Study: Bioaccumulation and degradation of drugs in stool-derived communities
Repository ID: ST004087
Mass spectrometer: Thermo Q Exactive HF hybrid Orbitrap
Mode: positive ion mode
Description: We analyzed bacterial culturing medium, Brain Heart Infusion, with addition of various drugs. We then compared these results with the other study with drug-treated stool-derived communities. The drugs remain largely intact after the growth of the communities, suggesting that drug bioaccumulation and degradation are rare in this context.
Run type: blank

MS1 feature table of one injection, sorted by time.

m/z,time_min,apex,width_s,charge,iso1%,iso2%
177.1123,1.49,5.1e4,8,-,-,-
183.1380,1.49,5.0e4,13,-,-,-
218.1388,1.49,4.9e4,12,-,-,-
202.1077,1.49,4.9e4,7,-,-,-
165.1371,1.49,4.5e4,3,-,-,-
118.0688,1.49,4.4e4,16,-,-,-
244.1546,1.49,4.2e4,10,-,-,-
178.0356,1.49,3.9e4,6,-,-,-
164.0319,1.49,3.8e4,5,-,-,-
163.1713,1.49,3.8e4,6,-,-,-
146.0813,1.49,3.7e4,9,-,-,-
139.0155,1.49,3.2e4,4,-,-,-
385.2456,1.50,2.1e5,22,-,-,-
212.1646,1.50,2.0e5,13,-,-,-
312.2170,1.50,1.4e5,45,-,-,-
262.1804,1.50,1.3e5,7,-,-,-
208.1082,1.50,1.2e5,31,-,-,-
185.1148,1.50,8.8e4,18,-,-,-
252.1887,1.50,8.3e4,18,-,-,-
252.9973,1.50,6.4e4,23,-,-,-
196.1557,1.50,5.8e4,6,-,-,-
248.1129,1.50,5.1e4,5,-,-,-
229.1437,1.50,5.0e4,11,-,-,-
119.0857,1.50,5.0e4,4,-,-,-
223.1540,1.50,4.2e4,9,-,-,-
222.1489,1.50,4.0e4,4,-,-,-
170.0272,1.50,3.5e4,6,-,-,-
461.2946,1.50,7.7e4,9,-,-,-
295.1907,1.50,5.2e4,6,-,-,-
203.1262,1.50,5.0e4,24,-,-,-
214.1802,1.51,5.5e4,14,-,-,-
214.1055,1.51,5.4e4,3,-,-,-
206.0670,1.51,5.0e4,40,-,-,-
196.1801,1.52,1.0e5,5,-,-,-
87.0921,1.52,7.2e4,17,-,-,-
218.1106,1.52,5.5e4,18,-,-,-
122.0715,1.52,5.1e4,18,-,-,-
210.1489,1.52,4.9e4,10,-,-,-
139.0949,1.52,3.8e4,3,-,-,-
196.1194,1.52,8.4e4,4,-,-,-
214.1440,1.52,8.0e4,9,-,-,-
758.2214,1.52,6.5e4,19,-,-,-
124.0621,1.52,6.4e4,10,-,-,-
152.0819,1.52,5.3e4,21,-,-,-
127.0747,1.52,4.9e4,11,-,-,-
60.0365,1.52,3.0e4,3,-,-,-
165.1136,1.53,2.1e5,81,-,-,-
141.0659,1.53,7.5e4,18,-,-,-
189.1485,1.53,6.9e4,42,-,-,-
213.1850,1.53,5.1e4,5,-,-,-
231.1591,1.53,3.7e4,2,-,-,-
249.1851,1.54,5.7e4,8,-,-,-
294.2274,1.54,5.2e4,7,-,-,-
214.1092,1.54,5.2e4,4,-,-,-
228.1597,1.54,4.6e4,6,-,-,-
158.9643,1.54,3.8e4,7,-,-,-
148.1123,1.54,3.4e4,4,-,-,-
167.0816,1.55,7.9e4,76,-,-,-
163.1248,1.55,4.5e4,5,-,-,-
154.0500,1.55,3.8e4,4,-,-,-
139.0503,1.56,2.2e5,4,-,-,-
77.0395,1.56,1.1e5,3,-,-,-
254.1398,1.56,7.1e4,60,-,-,-
428.3371,1.56,5.9e4,17,-,-,-
252.1232,1.56,4.5e4,5,-,-,-
133.0795,1.56,4.5e4,16,-,-,-
223.0967,1.56,4.4e4,7,-,-,-
452.3943,1.56,3.8e4,3,-,-,-
125.0843,1.57,9.9e4,2,-,-,-
87.0557,1.57,7.8e4,68,-,-,-
267.9783,1.57,7.0e4,48,-,-,-
466.1757,1.57,6.6e4,6,-,-,-
240.1312,1.57,5.5e4,25,-,-,-
214.0801,1.57,1.5e5,6,-,-,-
125.0599,1.57,5.5e4,8,-,-,-
178.1229,1.57,4.7e4,7,-,-,-
178.1075,1.57,4.7e4,5,-,-,-
119.0857,1.57,4.2e4,3,-,-,-
113.1076,1.57,3.8e4,6,-,-,-
164.1432,1.57,3.6e4,13,-,-,-
242.2843,1.58,2.1e5,22,-,-,-
98.0604,1.58,1.7e5,15,-,-,-
351.2357,1.58,1.4e5,4,-,-,-
104.1073,1.58,1.2e5,5,-,-,-
239.1490,1.58,1.0e5,15,-,-,-
109.0763,1.58,7.2e4,50,-,-,-
200.1921,1.58,5.7e4,16,-,-,-
168.1384,1.58,5.7e4,53,-,-,-
137.0962,1.58,5.1e4,8,-,-,-
148.0870,1.58,4.7e4,21,-,-,-
120.0810,1.58,4.3e4,3,-,-,-
61.0492,1.58,4.0e4,4,-,-,-
239.1641,1.58,4.0e4,8,-,-,-
300.2282,1.58,3.8e4,6,-,-,-
124.0760,1.59,3.9e5,7,-,-,-
60.0580,1.59,2.0e5,8,-,-,-
316.2847,1.59,7.3e4,50,-,-,-
177.1124,1.59,5.6e4,10,-,-,-
139.0948,1.59,5.3e4,3,-,-,-
332.9994,1.59,4.2e4,6,-,-,-
537.1658,1.59,3.4e4,3,-,-,-
125.0821,1.60,1.9e5,5,-,-,-
178.0356,1.60,6.8e4,7,-,-,-
594.6017,1.60,5.5e4,5,-,-,-
109.0651,1.60,4.3e4,3,-,-,-
168.0656,1.60,3.7e4,3,-,-,-
255.2321,1.60,4.2e4,11,-,-,-
350.3267,1.60,4.1e4,3,-,-,-
116.0821,1.60,4.0e4,7,-,-,-
266.1964,1.60,3.8e4,3,-,-,-
300.2018,1.61,9.9e4,8,-,-,-
102.1240,1.61,8.9e4,2,-,-,-
214.1489,1.61,8.4e4,7,-,-,-
145.9855,1.61,8.3e4,14,-,-,-
344.2282,1.61,7.8e4,11,-,-,-
256.1756,1.61,7.0e4,15,-,-,-
223.1694,1.61,5.9e4,5,-,-,-
453.2388,1.61,4.8e4,2,-,-,-
243.2879,1.61,4.8e4,7,-,-,-
135.0806,1.61,4.6e4,9,-,-,-
256.1545,1.61,4.2e4,11,-,-,-
186.1126,1.61,4.1e4,2,-,-,-
319.1665,1.61,4.0e4,2,-,-,-
130.0613,1.61,3.7e4,5,-,-,-
281.2952,1.61,3.7e4,4,-,-,-
248.1130,1.61,3.6e4,3,-,-,-
216.1235,1.61,3.2e4,3,-,-,-
153.0772,1.62,5.1e4,13,-,-,-
213.1849,1.62,4.2e4,5,-,-,-
130.1228,1.63,1.4e5,6,-,-,-
318.1185,1.63,9.1e4,8,-,-,-
148.0969,1.64,3.3e5,4,-,-,-
125.0821,1.64,1.7e5,2,-,-,-
231.1434,1.64,6.8e4,61,-,-,-
123.1170,1.64,5.1e4,15,-,-,-
323.0739,1.64,3.7e4,3,-,-,-
154.0499,1.64,3.6e4,3,-,-,-
226.0122,1.64,6.8e4,33,-,-,-
102.1224,1.64,5.9e4,14,-,-,-
127.0753,1.64,5.6e4,6,-,-,-
140.9618,1.64,4.6e4,4,-,-,-
595.5879,1.64,4.5e4,3,-,-,-
93.0703,1.64,3.4e4,3,-,-,-
69.0453,1.65,9.5e4,26,-,-,-
154.1227,1.65,9.0e4,80,-,-,-
185.1162,1.65,6.0e4,8,-,-,-
140.0707,1.65,5.7e4,5,-,-,-
194.0813,1.65,5.0e4,6,-,-,-
137.0250,1.65,4.7e4,8,-,-,-
128.1435,1.65,3.6e4,2,-,-,-
189.0734,1.66,1.0e5,6,-,-,-
142.0864,1.66,6.6e4,53,-,-,-
62.0372,1.66,5.3e4,10,-,-,-
105.0702,1.66,5.0e4,6,-,-,-
196.1870,1.66,4.0e4,7,-,-,-
116.1072,1.66,3.5e5,19,-,-,-
98.0716,1.66,2.9e5,38,-,-,-
139.0503,1.66,2.7e5,10,-,-,-
224.9885,1.66,8.0e4,22,-,-,-
346.0320,1.66,6.2e4,18,-,-,-
325.2010,1.66,5.1e4,3,-,-,-
150.0915,1.66,4.6e4,2,-,-,-
238.1801,1.66,3.6e4,6,-,-,-
202.1076,1.66,3.2e4,3,-,-,-
110.0603,1.67,2.3e5,6,-,-,-
212.1184,1.67,1.7e5,10,-,-,-
442.4005,1.67,1.3e5,21,-,-,-
117.0661,1.67,1.0e5,24,-,-,-
196.1615,1.67,9.7e4,5,-,-,-
196.1593,1.67,7.7e4,5,-,-,-
196.2194,1.67,6.8e4,17,-,-,-
296.2068,1.67,6.6e4,31,-,-,-
330.3369,1.67,6.3e4,10,-,-,-
243.1341,1.67,5.5e4,16,-,-,-
126.0681,1.67,4.4e4,5,-,-,-
143.1180,1.67,4.3e4,5,-,-,-
288.2536,1.67,3.6e4,5,-,-,-
92.0373,1.68,4.2e5,93,-,-,-
139.0867,1.68,5.7e4,18,-,-,-
167.0454,1.68,5.2e4,3,-,-,-
172.1696,1.68,3.9e4,8,-,-,-
206.0670,1.68,3.8e4,4,-,-,-
332.0057,1.68,3.7e4,7,-,-,-
77.0395,1.69,1.3e5,4,-,-,-
214.0697,1.69,1.0e5,6,-,-,-
214.1054,1.69,9.5e4,3,-,-,-
196.1800,1.69,9.4e4,5,-,-,-
95.0607,1.69,7.5e4,47,-,-,-
223.0537,1.69,7.0e4,18,-,-,-
196.1556,1.69,5.8e4,9,-,-,-
277.9654,1.69,4.6e4,9,-,-,-
111.0443,1.69,4.2e4,3,-,-,-
266.1964,1.69,4.0e4,2,-,-,-
60.0580,1.69,3.0e5,6,-,-,-
302.3056,1.69,1.4e5,9,-,-,-
290.2690,1.69,1.1e5,11,-,-,-
163.0978,1.69,8.4e4,21,-,-,-
126.0774,1.69,8.0e4,19,-,-,-
178.1227,1.69,6.5e4,4,-,-,-
194.1176,1.69,5.8e4,16,-,-,-
